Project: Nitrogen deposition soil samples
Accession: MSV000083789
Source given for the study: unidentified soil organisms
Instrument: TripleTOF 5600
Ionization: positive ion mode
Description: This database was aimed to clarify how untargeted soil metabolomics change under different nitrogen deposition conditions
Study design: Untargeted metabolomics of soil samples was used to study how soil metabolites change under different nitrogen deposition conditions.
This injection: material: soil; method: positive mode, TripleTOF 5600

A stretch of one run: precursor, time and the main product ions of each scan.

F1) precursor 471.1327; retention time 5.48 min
94.9815 8
98.9758 16
105.0706 2
124.9906 45
161.0290 2
163.1583 3
185.0127 24
203.0288 3
203.0421 2
219.0300 11
227.0369 2
231.0137 3
245.0483 8
245.0691 6
263.0596 8
263.0721 4
305.0786 5
351.0702 10
351.0891 3
411.1149 5
425.1276 62
471.1304 100

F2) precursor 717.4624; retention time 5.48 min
105.0701 33
106.0711 2
109.0982 3
121.0636 13
129.0530 5
147.0648 3
261.2162 9
267.1212 12
268.1190 3
278.2506 14
279.2305 12
281.1037 6
296.2586 49
314.2657 4
330.2110 3
331.1977 4
369.1761 4
387.1807 100
388.1852 33
404.2046 34
405.1979 5
405.2162 7

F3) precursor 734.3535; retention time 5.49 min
79.0569 3
105.0695 24
119.0478 1
121.0687 5
143.0836 1
147.0606 5
267.1276 5
275.1777 5
295.2517 3
330.2678 4
348.1984 48
369.1585 6
387.1823 100
388.1888 17
404.2046 29
404.2318 2
409.1654 6
409.1855 2
425.1336 10

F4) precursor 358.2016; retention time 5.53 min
46.0691 47
80.0505 47
95.0842 9
107.0893 5
133.1088 11
136.0598 11
189.1626 19
278.2188 100
341.1020 55

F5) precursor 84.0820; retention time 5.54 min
41.0412 24
42.0365 100
42.0610 1
43.0568 14
57.9337 3
67.9892 2
68.0550 3

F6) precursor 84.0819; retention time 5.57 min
40.0220 6
41.0417 34
42.0372 100
43.0585 12
53.0064 2
57.9362 6

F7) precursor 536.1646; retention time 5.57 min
72.0870 5
73.0486 15
147.0696 30
221.0854 29
281.0506 100
299.0613 25
326.9669 41
341.0164 18
415.0344 44
503.1012 20
503.1176 9
518.2901 13
519.1337 27
536.1674 32

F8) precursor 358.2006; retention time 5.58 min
46.0680 100
79.0556 2
80.0515 67
93.0730 5
105.0719 11
341.0856 14
341.1104 24

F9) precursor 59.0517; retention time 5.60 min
41.0402 5
42.0132 11
43.0204 100
54.0116 1
59.0491 9

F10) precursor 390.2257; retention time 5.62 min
83.0456 4
105.0720 28
107.0461 33
111.0451 21
121.0669 15
129.0556 15
133.0599 10
133.0705 16
147.0788 11
155.0725 73
163.0706 43
173.0752 30
173.0858 30
181.0830 12
372.2065 9
373.1843 100
373.1956 22

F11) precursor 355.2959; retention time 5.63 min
59.0499 2
67.0549 7
73.0481 22
79.0575 19
131.0877 7
133.0974 14
135.0788 11
135.1207 14
151.0788 11
223.1429 14
275.2008 100
292.2139 16
292.2303 41
293.2228 39

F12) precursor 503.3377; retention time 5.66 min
95.0889 3
107.0839 6
133.1006 4
135.0796 3
145.1010 3
173.1379 5
187.1448 9
189.1612 7
213.1539 3
233.1576 4
251.1646 4
385.2902 13
407.2543 4
421.3119 6
439.3224 11
457.3261 25
467.2653 4
467.3020 4
467.3257 5
485.3126 4
485.3640 5
503.3309 100

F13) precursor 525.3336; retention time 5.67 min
91.0548 1
93.0716 3
117.0702 2
120.0772 4
145.1019 2
151.0731 3
151.1005 2
151.1135 3
207.1273 1
227.1281 5
250.1271 2
254.1495 1
266.1498 4
278.1569 4
398.2532 1
416.2589 16
426.2324 3
426.2413 7
444.2272 2
444.2570 24
462.2609 100
480.2736 92

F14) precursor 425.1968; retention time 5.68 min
57.0707 7
202.0855 9
203.0857 4
207.0724 4
230.0719 5
231.0853 24
246.1445 10
250.0667 10
263.1031 48
276.0805 33
277.0795 10
291.0965 40
291.1071 11
293.0751 26
323.1258 100

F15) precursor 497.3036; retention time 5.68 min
91.0556 9
107.0877 4
121.1045 4
145.1011 14
147.0822 6
171.0802 5
172.0755 2
198.0947 5
264.1329 16
416.2581 25
426.2324 4
444.2451 8
462.2644 100
479.3119 11
480.2479 11
480.2739 42
480.2947 26

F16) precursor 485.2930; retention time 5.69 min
107.0863 4
163.1433 4
169.0990 7
173.0859 5
173.1290 7
195.0974 4
199.1607 9
205.1571 4
249.1618 7
299.1986 16
367.2417 4
367.2620 5
367.2785 8
383.1526 4
421.3092 11
439.3238 100
449.2755 4
449.2994 4
467.1416 6
467.2643 26
467.3241 5
485.2957 34

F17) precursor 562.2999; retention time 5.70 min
111.0414 3
173.0815 10
193.1118 8
291.0853 2
291.0951 13
291.1105 23
323.1263 100
335.1314 5
425.1873 23
425.2057 33
545.2170 3
545.2534 38
545.2800 15

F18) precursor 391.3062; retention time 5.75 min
69.0719 9
71.0866 18
80.0491 44
81.0764 19
91.0524 13
95.0910 26
105.0687 11
107.0489 57
119.0848 11
133.0647 46
134.0679 12
135.0802 6
147.1217 8
149.0214 100
167.0356 9
225.1510 21
231.1705 5
319.2481 6
319.2683 19
337.2651 10
345.1175 7
355.2922 26

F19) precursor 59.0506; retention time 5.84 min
41.0407 10
42.0131 10
43.0204 100
44.0263 3
44.0362 1
53.0032 8
53.9989 2
59.0498 4

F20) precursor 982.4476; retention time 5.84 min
69.0378 2
155.0721 11
241.1102 7
259.1194 9
327.1417 6
345.1461 4
363.1683 2
431.1995 11
499.2253 6
517.2191 2
517.2421 5
535.2336 4
603.2544 6
603.2836 3
621.2523 2
621.2704 3
689.2931 4
879.3926 2
965.3856 9
965.4081 2
965.4627 7
982.4441 100

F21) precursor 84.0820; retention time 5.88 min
41.0420 21
41.9108 3
42.0373 100
42.0574 2
43.0557 12
53.0033 1
57.9368 6
68.0519 2

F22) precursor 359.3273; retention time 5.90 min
41.0421 16
46.0676 44
46.0748 5
67.0560 20
80.0567 43
109.1002 17
121.0315 27
121.0983 9
163.0733 10
296.2588 69
313.2140 100

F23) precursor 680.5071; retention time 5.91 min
290.2766 11
482.3616 2
552.4091 4
680.5115 100

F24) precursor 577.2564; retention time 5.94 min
55.0552 2
81.0371 2
83.0500 90
84.0519 10
93.0696 3
97.0280 27
101.0594 25
109.0281 11
127.0402 17
187.0608 4
209.0831 18
227.0888 55
227.0970 12
245.1007 100
246.1037 4
287.1106 14
327.1460 35
335.1135 10
507.2113 6

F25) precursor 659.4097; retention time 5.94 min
122.0827 6
242.2556 6
290.2660 43
334.2905 10
411.3109 4
483.2803 4
659.4036 100

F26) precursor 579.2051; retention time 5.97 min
83.0494 23
97.0297 11
139.0069 8
225.0293 6
227.0885 8
235.0293 7
242.2479 9
252.2378 7
281.0714 10
290.2683 95
297.0678 7
301.1446 10
310.2313 6
327.1433 9
336.0951 10
385.0825 14
399.1147 10
409.1524 8
425.1101 10
479.1488 33
479.6664 6
579.2020 100

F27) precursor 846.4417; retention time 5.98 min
119.0857 26
135.0802 7
147.0632 1
281.1371 8
295.1206 3
397.2020 2
415.2102 100
416.2140 1
432.2379 21

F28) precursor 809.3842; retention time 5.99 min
242.2500 4
290.2700 30
395.1785 39
437.1915 100
438.1932 2
500.1568 2
763.3740 2

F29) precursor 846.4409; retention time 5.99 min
119.0850 26
135.0803 9
147.0649 1
281.1380 12
295.1179 3
397.1999 3
415.2094 100
416.2166 1
432.2367 27

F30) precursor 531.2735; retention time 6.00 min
69.0348 1
79.0561 1
80.0501 2
83.0492 2
91.0545 3
107.0851 2
111.0478 1
117.0698 1
119.0857 100
129.0543 2
133.0651 14
135.0807 2
171.1134 2
199.1125 2
235.1492 2
243.1022 2
261.1218 1
263.1291 9
307.1184 3
397.2010 3
411.1833 5
531.2704 24

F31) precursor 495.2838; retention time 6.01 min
80.0501 100
81.0536 26
91.0545 3
107.0845 4
108.0877 2
119.0845 42
120.0884 18
129.0548 1
133.0651 1
135.0788 10
136.0839 5
281.1409 1
282.1391 2
415.2020 4
416.2131 14
416.2416 1

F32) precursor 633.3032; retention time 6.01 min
91.0532 14
119.0861 100
120.0964 7
158.0490 50
225.0881 84
234.0883 6
259.0902 7
263.1333 10
292.1192 72
315.0893 8
315.1050 11
359.1649 82
359.6587 18
375.1202 25
417.1451 17
426.1837 9
426.1942 13
426.2037 13
426.7041 17
437.1960 18
453.1552 27
499.1765 38

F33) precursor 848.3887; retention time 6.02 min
119.0855 35
120.0887 14
121.0924 2
135.0806 10
136.0837 3
147.0658 2
281.1399 8
282.1410 5
295.1139 2
296.1189 2
300.1151 2
367.1503 2
398.2076 2
415.2133 38
416.2153 100
417.2179 59
432.2378 15
433.2419 22
434.1825 5
434.2447 14
434.6846 2
641.2844 2

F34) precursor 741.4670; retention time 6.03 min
69.0362 4
119.0863 46
135.0831 3
275.2000 4
281.1378 21
292.2255 54
293.2128 8
310.2425 30
327.1911 17
327.2037 7
415.2117 100
432.2404 23
453.1675 8

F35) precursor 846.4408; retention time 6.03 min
119.0857 24
135.0806 7
147.0655 1
281.1385 9
295.1177 3
397.2030 2
415.2108 100
416.2166 1
432.2379 23

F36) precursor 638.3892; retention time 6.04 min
119.0848 36
122.0961 2
135.0796 12
180.1351 7
207.1626 19
275.2046 5
281.1434 9
292.2275 2
295.1176 6
415.2087 100
431.2039 6
432.2420 10
438.1929 7
603.4070 3
621.2526 3
638.3837 9

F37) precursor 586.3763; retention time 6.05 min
81.0366 2
99.0437 1
107.0864 8
111.0499 3
119.0847 100
129.0550 2
133.0660 4
135.0801 32
147.0662 3
172.1101 2
214.2408 1
277.1129 4
279.1256 2
281.1398 10
397.1974 2
415.2155 68
415.2466 1
437.2048 6
569.3581 2
586.3765 5

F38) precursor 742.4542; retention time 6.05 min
119.0869 100
120.0857 30
135.0802 46
275.2007 38
276.2089 13
278.2524 45
281.1365 18
292.2297 35
292.2399 14
293.2245 58
310.2374 26
310.2741 50
310.2876 10
311.2445 19
415.2142 99
416.1986 17
416.2183 50
432.2303 28
433.2534 11
437.1871 23
696.3492 14
707.4648 22

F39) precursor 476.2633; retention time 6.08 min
91.0504 4
107.0846 27
119.0848 100
135.0818 85
145.1003 18
155.0737 5
163.0744 9
175.1100 10
186.0895 20
281.1471 19
415.1992 8

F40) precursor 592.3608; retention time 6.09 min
78.0360 6
106.0258 10
121.1017 10
124.0405 72
187.1489 10
189.1641 4
225.1645 3
275.1926 7
309.1012 4
338.1220 15
353.1429 100
405.3058 13
415.3020 13
433.3163 13
455.2007 36
469.3150 9
469.3364 36
592.3684 56

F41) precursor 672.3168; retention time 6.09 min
105.0730 14
107.0478 21
121.0677 15
145.0614 19
147.0797 6
163.0824 18
181.0849 31
195.1162 32
209.1242 20
294.1959 32
295.1852 16
394.2427 18
394.2642 41
407.2646 28
506.3414 21
637.2719 12
654.4067 100
654.4293 35

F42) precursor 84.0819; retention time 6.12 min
41.0417 34
42.0363 100
43.0559 13
53.0031 3
54.0105 2
57.9358 5

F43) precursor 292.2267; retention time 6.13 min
67.0571 25
77.0374 63
79.0506 27
81.0340 42
81.0723 79
91.0548 59
93.0698 55
95.0498 70
105.0693 53
107.0497 32
133.1030 12
134.1005 36
135.0829 48
135.1231 84
137.0984 24
145.0899 25
145.1044 37
163.1085 26
168.1343 100
173.0961 14
175.1126 14
275.1964 68

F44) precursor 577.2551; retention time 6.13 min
55.0559 11
83.0496 100
84.0549 9
97.0302 10
101.0601 24
109.0269 16
127.0404 20
187.0539 20
209.0790 20
227.0916 88
228.0988 14
245.0867 20
245.0990 79
268.2280 14
287.1009 8
287.1153 19
309.1322 19
327.1425 62
471.1941 21
489.1720 13
489.1961 7
489.2211 17

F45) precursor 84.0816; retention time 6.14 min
41.0411 29
42.0366 100
43.0569 13
57.9359 11
68.0520 2

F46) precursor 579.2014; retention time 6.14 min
83.0498 34
97.0296 15
101.0607 9
180.9861 6
194.9948 30
227.0845 16
229.0170 10
241.0413 7
253.2175 15
269.2351 3
270.2321 5
270.2495 11
292.2356 4
301.1422 4
327.1344 12
336.0862 8
343.0721 8
425.1317 26
499.1682 19
579.2007 100

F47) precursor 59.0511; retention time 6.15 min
41.0425 11
42.0145 11
42.8904 2
43.0217 100
44.0291 2
44.0319 6
54.0106 4
59.0509 11

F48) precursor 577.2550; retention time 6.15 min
55.0572 13
83.0493 100
97.0290 7
101.0599 19
109.0275 16
127.0354 20
171.1098 6
209.0793 26
227.0881 87
245.1000 65
251.2028 21
268.2199 12
287.1138 32
309.1281 11
327.1419 38
353.1247 8
453.1764 10
471.1926 13
489.1680 7
489.1963 23
490.1964 23
507.2025 10

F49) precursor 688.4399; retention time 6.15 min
86.0992 2
167.1140 4
195.1116 19
213.1536 5
263.2397 3
294.1853 24
298.2788 1
316.2871 15
322.2035 3
393.2464 2
407.2503 5
407.2723 15
407.2959 2
478.3510 4
506.3137 15
506.3387 18
506.3589 4
625.3655 2
625.4050 18
653.3980 100

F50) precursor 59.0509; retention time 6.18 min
41.0427 10
42.0133 16
42.0333 3
43.0208 100
53.0065 4
57.0334 2
59.0498 5

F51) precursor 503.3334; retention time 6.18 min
205.1563 6
292.0994 16
421.3110 28
467.3451 93
485.3308 100

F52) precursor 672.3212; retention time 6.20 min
80.0503 20
107.0481 27
121.0725 6
133.0668 13
159.0819 14
163.0740 63
171.0790 7
181.0865 7
312.2200 5
334.2369 10
506.3374 25
507.3412 34
626.3909 14
626.4368 28
654.3922 7
654.4181 99
672.3127 100

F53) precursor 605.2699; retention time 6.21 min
55.0560 16
83.0499 72
86.1004 4
95.0867 17
101.0573 9
109.0286 5
127.0344 25
227.0894 100
228.0990 20
245.0976 35
294.2512 38
327.1415 97
336.2540 49
343.1435 25
605.2665 22

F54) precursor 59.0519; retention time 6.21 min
41.0376 2
41.0439 2
42.0125 10
43.0199 100
53.0051 3
59.0490 4

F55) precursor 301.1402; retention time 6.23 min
84.9608 24
97.0666 51
107.0885 100
119.0869 28
127.0062 58
135.1149 45
145.0976 47

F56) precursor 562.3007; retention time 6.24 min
85.0657 1
123.1188 1
155.0674 1
161.0568 3
173.0791 3
231.0940 3
248.0806 5
263.1052 5
276.0744 4
291.1017 22
293.0778 3
323.1278 100
323.1664 3
345.1569 4
425.1946 50
439.3293 7
545.2512 15
562.2992 6

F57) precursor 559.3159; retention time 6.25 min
121.0657 23
123.0780 8
129.0748 12
131.0877 8
143.0843 8
150.0903 69
171.0725 11
171.0806 74
194.1572 29
327.1623 50
364.2383 66
409.3181 28
415.2288 53
523.3168 31
541.2980 100
541.3440 40

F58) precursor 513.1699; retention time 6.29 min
113.0592 100

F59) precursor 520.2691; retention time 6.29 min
73.0507 2
123.1078 13
135.1190 7
201.1721 12
281.0532 24
293.2181 10
520.2723 100

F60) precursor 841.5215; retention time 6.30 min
298.2151 3
304.2788 17
304.3010 24
492.3326 4
563.3608 43
676.4377 31
823.4799 43
823.5137 100
823.5406 12

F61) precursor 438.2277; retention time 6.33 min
77.0416 3
91.0528 26
105.0706 36
107.0511 22
119.0468 8
121.0618 17
133.0618 100
163.0710 15
163.0786 30
181.0801 16
223.1164 12
235.1168 18
332.2173 21

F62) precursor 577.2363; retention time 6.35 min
86.0973 11
120.0803 21
121.0992 5
171.1469 9
219.1559 25
222.1230 10
323.1272 16
324.1232 16
356.1737 17
385.1021 4
395.2556 16
531.2174 100
531.2359 63
541.2997 5
542.3344 24
560.3567 43

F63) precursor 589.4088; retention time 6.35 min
117.0688 18
155.1018 5
177.0911 11
177.1240 6
221.1452 6
277.2076 14
277.2216 38
294.2439 100
347.2697 47
399.2380 25
405.3145 8
405.3247 63
451.3096 18
451.3366 35
475.2671 18
554.3279 29
571.2775 40
572.3701 10
